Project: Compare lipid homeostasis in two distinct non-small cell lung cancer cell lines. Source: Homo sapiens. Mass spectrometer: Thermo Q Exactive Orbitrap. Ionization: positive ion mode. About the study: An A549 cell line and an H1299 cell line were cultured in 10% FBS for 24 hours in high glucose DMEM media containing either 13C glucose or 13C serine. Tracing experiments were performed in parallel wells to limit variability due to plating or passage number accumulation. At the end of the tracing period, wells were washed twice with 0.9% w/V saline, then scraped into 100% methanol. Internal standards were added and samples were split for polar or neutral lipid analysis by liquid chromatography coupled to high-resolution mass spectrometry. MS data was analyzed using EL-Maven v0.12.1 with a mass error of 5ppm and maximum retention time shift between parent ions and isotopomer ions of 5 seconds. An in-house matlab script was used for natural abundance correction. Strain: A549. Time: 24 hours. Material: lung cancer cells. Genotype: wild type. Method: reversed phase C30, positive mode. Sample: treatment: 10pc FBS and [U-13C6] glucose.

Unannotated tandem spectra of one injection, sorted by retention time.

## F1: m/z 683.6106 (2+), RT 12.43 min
#1 (100.112,51)
#2 (101.115,19)
#3 (105.070,26)
#4 (117.138,13)
#5 (131.085,10)
#6 (365.359,21)
#7 (366.364,18)
#8 (381.384,50)
#9 (382.386,88)
#10 (383.389,68)
#11 (384.325,54)
#12 (401.352,10)
#13 (647.534,8)
#14 (647.634,100)

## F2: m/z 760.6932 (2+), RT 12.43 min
#1 (59.060,13)
#2 (60.056,13)
#3 (105.070,13)
#4 (117.070,8)
#5 (131.086,19)
#6 (238.740,8)
#7 (336.621,7)
#8 (354.946,7)
#9 (355.298,7)
#10 (356.239,7)
#11 (384.326,100)
#12 (393.857,7)
#13 (401.352,50)
#14 (665.598,15)

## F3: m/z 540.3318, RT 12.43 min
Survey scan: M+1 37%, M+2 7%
#1 (100.982,80)
#2 (173.965,77)
#3 (345.409,96)
#4 (356.864,93)
#5 (375.098,100)

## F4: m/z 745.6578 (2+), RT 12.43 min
#1 (53.792,16)
#2 (84.650,12)
#3 (105.070,19)
#4 (131.086,24)
#5 (137.127,13)
#6 (143.677,16)
#7 (145.102,13)
#8 (196.797,14)
#9 (224.333,15)
#10 (384.325,100)
#11 (385.329,16)
#12 (401.352,48)
#13 (469.333,14)
#14 (665.596,20)

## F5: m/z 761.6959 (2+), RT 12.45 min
#1 (60.056,18)
#2 (79.250,15)
#3 (82.562,14)
#4 (83.782,13)
#5 (124.364,15)
#6 (131.085,18)
#7 (155.959,14)
#8 (190.729,16)
#9 (306.610,16)
#10 (357.857,18)
#11 (384.326,67)
#12 (385.328,100)
#13 (401.354,38)
#14 (402.356,53)

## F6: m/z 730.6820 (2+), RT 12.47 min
#1 (59.049,6)
#2 (90.380,6)
#3 (105.070,37)
#4 (117.070,8)
#5 (122.096,6)
#6 (131.085,10)
#7 (135.117,5)
#8 (207.001,5)
#9 (384.325,64)
#10 (386.341,100)
#11 (401.352,22)
#12 (403.367,22)
#13 (403.940,6)
#14 (603.121,5)

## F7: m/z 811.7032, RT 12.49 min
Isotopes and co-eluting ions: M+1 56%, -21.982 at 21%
#1 (111.092,100)

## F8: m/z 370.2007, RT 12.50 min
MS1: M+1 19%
#1 (121.134,6)
#2 (134.001,5)
#3 (175.149,5)
#4 (325.328,11)
#5 (328.155,9)
#6 (370.201,100)

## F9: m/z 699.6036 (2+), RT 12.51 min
#1 (63.709,20)
#2 (105.070,64)
#3 (132.317,18)
#4 (203.172,19)
#5 (220.791,21)
#6 (225.138,19)
#7 (271.694,27)
#8 (356.252,22)
#9 (375.189,23)
#10 (382.311,31)
#11 (384.328,100)
#12 (399.335,23)
#13 (418.452,21)
#14 (566.174,21)

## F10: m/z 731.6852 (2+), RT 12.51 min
#1 (91.998,37)
#2 (99.723,19)
#3 (105.070,62)
#4 (192.436,18)
#5 (198.731,20)
#6 (384.325,72)
#7 (385.329,52)
#8 (386.342,90)
#9 (387.344,100)
#10 (402.353,30)
#11 (403.369,26)
#12 (404.370,26)
#13 (502.809,19)
#14 (521.888,20)

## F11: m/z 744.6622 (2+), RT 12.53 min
#1 (77.283,26)
#2 (90.041,23)
#3 (93.012,21)
#4 (93.804,22)
#5 (94.305,22)
#6 (105.070,53)
#7 (122.096,30)
#8 (131.085,26)
#9 (142.486,23)
#10 (382.309,33)
#11 (384.325,100)
#12 (399.334,28)
#13 (401.352,61)
#14 (417.345,43)

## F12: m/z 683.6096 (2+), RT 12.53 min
#1 (100.112,69)
#2 (101.115,16)
#3 (105.070,20)
#4 (145.101,10)
#5 (355.301,13)
#6 (364.357,12)
#7 (365.361,12)
#8 (366.364,17)
#9 (381.384,38)
#10 (382.387,91)
#11 (383.390,66)
#12 (384.326,77)
#13 (401.353,17)
#14 (647.635,100)

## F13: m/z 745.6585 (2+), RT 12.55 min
#1 (91.998,19)
#2 (105.070,21)
#3 (122.096,11)
#4 (144.102,12)
#5 (215.738,10)
#6 (254.345,11)
#7 (329.513,11)
#8 (355.990,11)
#9 (363.652,12)
#10 (384.327,100)
#11 (385.328,23)
#12 (401.351,40)
#13 (665.594,19)
#14 (750.263,12)

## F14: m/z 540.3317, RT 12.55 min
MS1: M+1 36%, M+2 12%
#1 (199.900,73)
#2 (354.972,85)
#3 (430.799,87)
#4 (470.493,96)
#5 (515.177,82)
#6 (530.673,100)

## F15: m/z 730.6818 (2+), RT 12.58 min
#1 (59.049,7)
#2 (105.070,48)
#3 (117.070,9)
#4 (129.819,6)
#5 (131.085,10)
#6 (231.643,6)
#7 (339.966,7)
#8 (355.297,13)
#9 (384.326,59)
#10 (386.341,100)
#11 (391.039,6)
#12 (401.353,20)
#13 (403.368,17)
#14 (728.677,6)

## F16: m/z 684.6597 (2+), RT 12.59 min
#1 (100.112,76)
#2 (101.115,30)
#3 (105.070,42)
#4 (356.301,31)
#5 (381.384,27)
#6 (382.387,99)
#7 (383.389,89)
#8 (384.325,72)
#9 (384.392,52)
#10 (385.330,100)
#11 (401.350,26)
#12 (402.354,36)
#13 (648.640,94)
#14 (667.870,24)

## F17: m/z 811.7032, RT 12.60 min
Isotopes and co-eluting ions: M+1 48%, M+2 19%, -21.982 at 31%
#1 (111.092,100)

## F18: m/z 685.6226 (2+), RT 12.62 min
#1 (96.096,9)
#2 (105.070,68)
#3 (122.097,11)
#4 (131.085,10)
#5 (154.412,11)
#6 (193.665,10)
#7 (213.398,10)
#8 (383.390,9)
#9 (384.325,47)
#10 (386.342,100)
#11 (401.351,22)
#12 (403.366,22)
#13 (425.030,9)
#14 (462.033,11)

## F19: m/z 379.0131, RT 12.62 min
#1 (80.076,61)
#2 (215.096,90)
#3 (271.714,100)
#4 (300.112,76)
#5 (375.740,79)

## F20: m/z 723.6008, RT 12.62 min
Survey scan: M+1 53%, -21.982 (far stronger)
#1 (91.991,4)
#2 (124.872,3)
#3 (184.180,4)
#4 (642.478,4)
#5 (723.601,100)

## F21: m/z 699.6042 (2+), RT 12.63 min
#1 (55.364,16)
#2 (58.546,12)
#3 (58.887,13)
#4 (105.070,39)
#5 (131.085,24)
#6 (198.187,17)
#7 (294.817,16)
#8 (296.864,17)
#9 (374.684,21)
#10 (384.327,100)
#11 (400.318,17)
#12 (401.353,33)
#13 (417.344,20)
#14 (484.426,19)

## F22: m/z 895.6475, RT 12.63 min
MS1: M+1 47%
#1 (103.116,8)
#2 (105.039,7)
#3 (116.968,55)
#4 (195.036,100)
#5 (239.850,8)
#6 (452.378,8)
#7 (557.419,9)
#8 (674.741,10)
#9 (729.935,9)

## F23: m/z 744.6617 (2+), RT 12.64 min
#1 (84.898,17)
#2 (105.070,58)
#3 (139.462,17)
#4 (172.388,15)
#5 (232.553,17)
#6 (336.412,19)
#7 (355.992,17)
#8 (382.309,33)
#9 (384.323,100)
#10 (399.337,30)
#11 (400.320,26)
#12 (401.351,41)
#13 (417.347,31)
#14 (681.585,24)

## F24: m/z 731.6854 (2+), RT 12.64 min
#1 (92.120,19)
#2 (105.070,76)
#3 (122.329,19)
#4 (208.677,20)
#5 (355.944,20)
#6 (355.990,23)
#7 (356.159,23)
#8 (384.325,43)
#9 (385.329,74)
#10 (386.341,72)
#11 (387.345,100)
#12 (402.358,24)
#13 (403.367,26)
#14 (404.372,30)

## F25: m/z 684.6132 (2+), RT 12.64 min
#1 (100.112,57)
#2 (101.116,29)
#3 (105.070,24)
#4 (117.138,22)
#5 (131.085,23)
#6 (366.362,25)
#7 (381.383,29)
#8 (382.385,79)
#9 (383.389,75)
#10 (384.323,38)
#11 (384.393,44)
#12 (385.327,62)
#13 (402.354,26)
#14 (648.639,100)

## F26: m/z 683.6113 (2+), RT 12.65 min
#1 (100.112,73)
#2 (101.115,21)
#3 (105.070,10)
#4 (117.139,14)
#5 (131.085,7)
#6 (364.358,10)
#7 (365.360,22)
#8 (366.364,16)
#9 (381.384,43)
#10 (382.387,100)
#11 (383.390,74)
#12 (384.325,35)
#13 (401.355,14)
#14 (647.635,100)

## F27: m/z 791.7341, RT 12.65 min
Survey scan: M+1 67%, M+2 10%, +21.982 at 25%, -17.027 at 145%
#1 (111.092,100)

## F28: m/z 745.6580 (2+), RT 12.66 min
#1 (102.222,12)
#2 (105.070,36)
#3 (106.939,12)
#4 (131.085,16)
#5 (332.857,13)
#6 (352.074,12)
#7 (355.302,16)
#8 (383.310,13)
#9 (384.325,100)
#10 (385.325,19)
#11 (401.352,64)
#12 (402.356,14)
#13 (665.595,27)
#14 (739.555,16)

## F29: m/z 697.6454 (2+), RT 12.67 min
#1 (59.058,15)
#2 (94.071,15)
#3 (100.112,95)
#4 (118.952,17)
#5 (268.044,15)
#6 (303.357,17)
#7 (364.356,25)
#8 (379.367,47)
#9 (381.384,100)
#10 (397.380,51)
#11 (484.537,19)
#12 (484.605,16)
#13 (643.612,41)
#14 (661.624,47)

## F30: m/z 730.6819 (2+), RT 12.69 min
#1 (59.049,7)
#2 (104.358,5)
#3 (105.070,38)
#4 (117.070,6)
#5 (131.086,8)
#6 (136.854,5)
#7 (264.297,5)
#8 (314.558,5)
#9 (355.299,11)
#10 (384.326,52)
#11 (386.341,100)
#12 (401.351,25)
#13 (403.367,11)
#14 (667.606,8)
